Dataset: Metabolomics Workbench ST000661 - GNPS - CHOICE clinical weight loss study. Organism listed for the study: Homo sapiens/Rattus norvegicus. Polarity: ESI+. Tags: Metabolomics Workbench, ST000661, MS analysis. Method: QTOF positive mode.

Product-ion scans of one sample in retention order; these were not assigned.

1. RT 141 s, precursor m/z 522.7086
over 50%: 184.075 328.315
10 to 50%: 86.101 104.110 486.396 487.411 504.413
up to 10%: 125.004 145.100

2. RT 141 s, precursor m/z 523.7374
over 50%: 184.074 505.422 506.360
10 to 50%: 104.110 487.414
up to 10%: 135.117 258.107 345.272

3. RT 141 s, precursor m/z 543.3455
over 50%: 543.344
10 to 50%: 104.108 506.360
up to 10%: 86.101 162.945 184.072 240.100 316.956 334.655 341.310 447.215 447.279 447.301 459.216 459.238 503.249 504.806 506.282 506.309 513.809 524.359 541.624

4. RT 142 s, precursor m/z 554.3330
over 50%: 554.335
10 to 50%: 104.107 162.945 203.008 207.055 371.098 506.276
up to 10%: 229.155 289.178 341.309

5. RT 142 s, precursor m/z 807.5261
over 50%: 807.524
10 to 50%: 747.212
up to 10%: 104.109 104.117 184.075 506.368 524.369 524.430 543.350 613.448 789.481

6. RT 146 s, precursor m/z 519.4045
over 50%: 519.406
10 to 50%: 239.164
up to 10%: 97.106 133.100 236.978 303.226 460.248 483.369 501.384

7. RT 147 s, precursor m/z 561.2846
over 50%: 561.287
10 to 50%: 59.063 341.304 459.224 487.274 501.263 520.276
up to 10%: 146.982 197.154 341.325

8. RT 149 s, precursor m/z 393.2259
over 50%: 149.022
10 to 50%: 217.018 293.164 310.184 314.984 376.256 393.225
up to 10%: 69.070 113.135 115.074 116.971 121.031 167.036 195.036 232.983 279.165 376.294

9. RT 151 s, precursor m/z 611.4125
over 50%: 611.413
10 to 50%: 219.175 356.075 417.219 538.312 551.380 593.405 594.484
up to 10%: 558.451

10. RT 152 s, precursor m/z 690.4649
over 50%: 690.471
10 to 50%: 184.074 659.281
up to 10%: 86.114 659.310

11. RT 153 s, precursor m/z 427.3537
over 50%: 427.357
10 to 50%: 165.093 165.107
up to 10%: 69.076 83.088 189.129 205.118

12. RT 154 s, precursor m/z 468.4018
over 50%: 405.378 415.358 433.377 468.407
10 to 50%: 397.350 451.356 451.388
up to 10%: 245.242 391.356 397.335 405.357
